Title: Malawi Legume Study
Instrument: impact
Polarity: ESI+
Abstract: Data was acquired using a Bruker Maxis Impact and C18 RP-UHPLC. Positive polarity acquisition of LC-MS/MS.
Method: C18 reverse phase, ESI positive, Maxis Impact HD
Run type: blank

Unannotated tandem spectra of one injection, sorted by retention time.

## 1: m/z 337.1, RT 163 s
#mz	Abund
337.1	100
210.5	11
280.9	11
247.0	10
298.8	9
332.9	9
282.9	8
307.2	8
331.2	8
312.9	8
236.0	7
290.7	7
335.2	7
243.0	7
337.2	7
317.0	6
330.4	6
224.0	6
297.4	6
313.2	6
325.4	6
219.2	6
268.0	6
337.0	6
189.0	5
314.9	5

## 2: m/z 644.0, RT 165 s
#mz	Abund
644.0	100
241.8	10
371.6	9
385.1	9
234.1	8
499.8	8
642.4	8
268.4	8
503.4	8
334.9	7
641.7	7
643.8	7
289.0	6
302.8	6
447.0	6
452.9	6
531.0	6
548.5	6
282.9	6
393.0	6
511.4	6
308.0	6
425.0	6
639.4	6
642.0	6
266.8	6
337.1	6
339.2	6
370.8	6
372.9	6
456.0	6
571.0	6
572.8	6
643.9	5
124.1	5
408.8	5

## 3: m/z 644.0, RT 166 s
#mz	Abund
644.0	100
641.0	20
571.3	11
293.8	11
403.9	11
489.9	10
491.1	10
263.9	9
203.0	9
553.2	9
348.9	9
402.3	9
509.0	9
513.3	9
488.4	8
479.0	8
480.3	8
581.5	8
365.9	8
608.2	8
612.8	8
418.3	7
493.2	7
436.0	7
517.9	7
602.0	7
368.9	7
415.3	7
462.2	7
133.1	6
247.0	6
475.7	6
581.4	6
462.1	6
535.8	6
497.9	6

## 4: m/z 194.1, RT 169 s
#mz	Abund
194.1	100
135.0	21
171.0	11
180.0	11
144.0	9
189.0	9
162.6	9
107.1	8
159.0	7
170.0	7
194.1	7
109.0	5
132.1	5

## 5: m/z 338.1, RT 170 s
#mz	Abund
338.1	100
204.9	53
155.0	49
312.9	49
242.9	43
285.1	41
282.1	40
256.9	32
324.6	32
171.0	29
116.0	28
319.2	26
336.3	25
211.0	24
331.2	24
335.4	24
338.2	24

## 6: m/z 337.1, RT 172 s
#mz	Abund
337.1	100
230.1	13
322.2	11
294.5	11
230.5	10
337.2	10
208.9	9
240.0	9
286.0	9
247.1	8
262.0	8
218.1	8
234.5	8
293.0	8
328.0	8
132.9	7
198.0	7
98.0	7
136.9	7
273.0	7
295.9	6
304.1	6
311.1	6
246.1	6
235.0	5
175.0	5
232.9	5
258.9	5
277.0	5
280.9	5
337.0	5

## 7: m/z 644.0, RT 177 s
#mz	Abund
644.0	100
485.6	17
604.5	13
396.4	12
419.5	12
340.0	11
563.5	11
418.4	10
464.2	10
643.9	10
480.8	10
507.3	9
510.8	9
610.8	9
562.3	9
392.4	9
155.0	8
340.9	8
579.0	8
627.4	8
453.9	8
574.5	8
262.1	7
375.1	7
522.8	7
549.0	7
273.0	7
279.1	7
565.1	7
338.5	7
386.9	7
556.1	7
595.4	7
484.9	6
270.0	6
372.8	6

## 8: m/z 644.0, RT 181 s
#mz	Abund
644.0	100
288.9	13
502.1	11
358.9	10
571.6	9
469.2	9
369.0	8
178.9	8
298.3	8
572.9	8
538.3	7
602.9	7
343.0	7
375.9	7
552.8	7
576.5	7
331.6	7
285.9	7
348.9	7
641.5	7
145.0	6
341.9	6
412.8	6
499.0	6
573.1	6
579.5	6
212.1	6
230.9	6
518.0	6
524.9	6
542.0	6
583.4	6
641.3	6
271.9	6
307.0	6
347.9	6

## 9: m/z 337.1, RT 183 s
#mz	Abund
337.1	100
331.2	12
312.0	7
282.1	6
330.9	6
337.0	6
325.1	6
313.2	6
307.0	5
314.1	5
332.2	5
105.0	5
293.9	5
329.2	5
223.9	5
254.9	5
255.1	5
311.9	5
87.0	4
243.1	4
334.1	4
272.9	4
256.9	4
335.5	4
241.1	4
305.1	4
307.0	4
310.9	4
211.9	4
149.1	4
168.0	4
197.0	4
267.6	4
295.1	3
300.2	3
312.9	3

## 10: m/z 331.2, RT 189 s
#mz	Abund
331.2	100
239.0	12
258.1	11
290.0	11
257.9	10
295.2	10
223.6	9
141.1	9
331.5	9
274.9	9
105.0	8
329.2	8
260.1	8
270.0	8
251.2	8
277.9	8
196.9	7
79.1	7
131.0	7
200.0	7
267.0	7
160.0	6
303.2	6
211.0	6
251.0	6
170.0	5
291.1	5
185.0	5
256.5	5
296.5	5

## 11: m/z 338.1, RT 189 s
#mz	Abund
338.1	100
331.2	41
140.1	22
177.0	21
257.0	19
305.1	18
226.9	17
287.5	17
296.9	16
209.6	16
329.0	16
313.9	14
328.0	14
280.9	13
331.0	13
332.3	13
214.9	12
236.9	12
325.0	12
293.0	11
317.0	11
189.1	10
276.0	10
310.0	10
212.9	9

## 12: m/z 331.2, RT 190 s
#mz	Abund
331.2	100
329.2	15
149.1	13
263.6	8
328.4	8
235.9	8
225.0	7
230.0	7
306.2	7
85.0	7
300.1	6
277.5	6
331.2	6
223.2	6
161.0	6
222.0	6
109.1	5
251.1	5
295.0	5
314.8	5
178.9	5
331.1	5
301.1	5
325.9	5
329.0	5
286.4	4
289.0	4

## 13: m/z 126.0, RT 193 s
#mz	Abund
85.0	100
103.0	48
111.5	10
102.0	10
126.1	8
119.0	5
117.0	5

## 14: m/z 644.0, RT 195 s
#mz	Abund
644.0	100
641.0	13
472.9	10
540.8	9
638.3	9
282.0	8
496.9	8
587.4	8
484.9	8
296.4	8
395.8	8
302.1	8
529.2	8
319.4	7
391.1	7
604.6	7
548.0	7
598.0	7
602.0	7
262.9	7
288.9	7
488.1	7
545.8	7
582.9	7
445.2	6
609.1	6
343.8	6
435.5	6
523.1	6
281.0	5
356.9	5
437.1	5
491.0	5
641.0	5
407.0	5
499.4	5

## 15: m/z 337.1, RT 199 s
#mz	Abund
337.1	100
331.2	10
337.1	8
231.0	6
337.2	6
255.0	6
280.9	6
81.1	6
216.1	6
294.9	5
268.5	5
169.1	4
276.9	4
293.1	4
333.2	4
321.2	4
180.0	4
258.9	4
320.4	4
337.2	4
298.9	4
183.1	4
221.0	3
325.0	3
123.1	3
282.9	3
225.0	3
234.0	3
315.0	3
85.0	3
201.0	3
292.9	3
300.9	3
298.0	3

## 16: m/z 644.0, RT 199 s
#mz	Abund
644.0	100
539.8	16
423.8	10
99.1	9
601.0	9
641.0	9
359.3	9
621.2	9
533.6	9
641.1	9
472.5	9
529.7	9
547.9	9
575.1	8
533.4	8
573.6	8
295.1	8
347.2	8
447.8	8
482.8	8
630.9	8
480.8	7
641.2	7
506.6	7
562.0	7
574.3	7
599.4	7
361.2	7
404.9	7
625.5	7
503.8	6
507.9	6
562.1	6
574.0	6
331.2	6
542.2	6

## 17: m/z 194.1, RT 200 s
#mz	Abund
194.1	100
135.0	30
189.0	9
179.6	7
103.0	7
170.1	6
190.4	6
125.0	6
178.9	6
189.0	6
135.0	5
193.9	4
189.0	4

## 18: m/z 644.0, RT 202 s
#mz	Abund
644.0	100
513.8	17
560.9	14
435.8	13
159.6	13
411.1	13
432.2	13
571.0	12
417.1	11
422.3	11
294.9	11
311.9	11
331.0	11
583.1	11
360.8	10
552.4	10
556.0	10
579.4	10
603.0	10
644.2	10
569.0	10
399.9	9
415.3	9
473.3	9
591.5	8
383.6	8
446.0	8
505.8	8
568.9	8
286.9	8
550.1	8
268.9	7
363.1	7
600.0	7
212.9	7
299.0	7

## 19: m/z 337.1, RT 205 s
#mz	Abund
337.1	100
271.9	10
332.9	8
204.9	8
331.2	8
189.0	7
302.1	7
194.0	7
324.9	7
185.0	6
208.0	6
313.0	6
335.2	6
335.2	6
95.1	6
191.1	6
266.0	6
283.0	6
285.0	6
316.0	6
125.1	6
191.6	6
245.9	6
277.2	6
331.1	6
99.0	5
147.1	5
298.0	5
332.2	5

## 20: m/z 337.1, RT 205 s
#mz	Abund
337.1	100
331.2	11
337.0	8
193.0	7
289.4	7
293.9	6
295.2	6
254.0	6
292.4	6
134.0	5
136.0	5
245.1	5
294.0	5
299.1	5
313.2	5
295.9	4
337.2	4
317.0	4
330.9	4
219.9	4
265.0	4
309.0	4
312.9	4
314.9	4
319.9	3
337.2	3
135.0	3
290.9	3
332.2	3
232.9	3
335.2	3
326.9	3

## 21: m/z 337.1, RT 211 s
#mz	Abund
337.1	100
294.9	14
302.5	13
271.0	12
171.0	11
327.9	11
124.1	11
328.5	11
327.2	11
95.0	10
313.4	10
192.9	9
212.9	9
255.9	8
304.9	8
291.1	8
324.1	8
337.2	8
165.0	7
167.0	7
290.1	7
313.5	7
314.9	7
316.9	7
335.1	7
132.9	7
147.0	7
281.1	7
325.1	7
303.0	7
315.1	7
331.2	7
295.0	6
273.1	6
303.9	6
328.9	6

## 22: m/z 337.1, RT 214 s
#mz	Abund
337.1	100
331.2	16
337.2	13
181.0	9
285.1	8
213.0	8
308.0	8
313.2	8
192.5	7
294.9	7
160.1	7
286.9	7
295.2	7
303.2	7
254.9	7
320.9	7
337.2	7
263.1	6
229.0	6
231.0	6
299.0	6
185.0	6
253.4	6
194.0	6
227.1	6
303.0	6
282.1	5
175.0	5
239.0	5
312.9	5
332.8	5
279.1	4

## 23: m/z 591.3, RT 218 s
#mz	Abund
343.2	100
591.3	58
344.2	27
467.2	8
211.1	7
591.2	6
331.9	6
275.1	5
466.2	5
331.2	5
548.8	5
159.0	4
348.9	4
486.5	4
95.1	4
350.9	4
522.6	4
364.9	4
494.3	4
569.1	4
180.1	4
119.1	4
195.1	4
468.2	4
510.9	4
530.5	4
562.0	4
349.2	4
205.0	3
257.1	3
283.1	3
519.1	3
588.8	3
153.0	3
186.1	3
325.0	3

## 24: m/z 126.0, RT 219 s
#mz	Abund
85.0	100
103.0	20
112.5	8
84.9	8
126.1	5
117.0	3

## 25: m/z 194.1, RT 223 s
#mz	Abund
194.1	100
135.1	23
152.1	9
194.1	9
150.0	8
155.1	8
153.0	7
194.2	7
166.1	7
178.9	7
85.0	6
188.1	5

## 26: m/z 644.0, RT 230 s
#mz	Abund
644.0	100
561.1	15
381.9	12
511.2	12
410.3	12
641.5	12
281.6	11
527.4	11
163.0	10
311.0	10
516.9	10
330.4	10
398.4	9
524.5	9
310.9	9
342.0	9
416.3	9
473.9	9
477.2	9
643.9	9
467.5	8
584.9	8
476.5	8
492.8	8
548.8	8
554.9	8
585.2	8
205.0	8
552.0	8
604.1	8
391.0	7
472.2	7
545.9	7
276.0	7
522.5	7
533.0	7

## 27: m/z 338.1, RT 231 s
#mz	Abund
338.1	100
331.2	44
155.0	40
134.0	39
283.4	34
338.4	32
258.9	30
295.5	30
237.9	29
118.0	28
144.1	28
217.0	28
143.0	26
285.5	26
333.1	26
221.1	24
239.1	19
305.5	19
311.2	18

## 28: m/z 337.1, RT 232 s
#mz	Abund
337.1	100
337.1	29
217.5	9
296.5	7
229.4	7
165.0	6
133.7	6
191.9	6
325.0	6
219.0	6
282.1	6
136.0	6
232.9	6
257.0	6
314.0	6
249.9	5
268.9	5
141.0	5
195.0	5
268.0	5
162.9	4
290.8	4
333.9	4
337.2	4
190.0	4
274.8	4
293.9	4
305.0	4
309.2	4
212.0	4
217.0	4
252.5	4
259.9	4
261.0	4
330.9	4
332.2	4

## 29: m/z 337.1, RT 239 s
#mz	Abund
337.1	100
337.1	14
200.7	11
99.0	9
315.0	9
331.2	8
147.0	8
249.9	7
313.2	7
275.0	6
275.1	6
331.2	6
337.2	6
263.0	6
148.1	6
178.1	6
293.0	5
295.0	5
118.0	5
266.1	5
304.9	5
84.1	5
221.2	5
331.1	4

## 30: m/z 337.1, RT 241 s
#mz	Abund
337.1	100
331.2	11
305.0	10
337.3	9
306.4	7
315.0	7
289.1	7
210.1	7
132.9	6
273.0	6
322.0	6
290.9	6
136.0	6
310.9	6
312.9	6
337.0	5
195.0	5
218.2	5
277.0	5
313.2	5
316.9	5
232.9	4
291.2	4
304.9	4
332.2	4
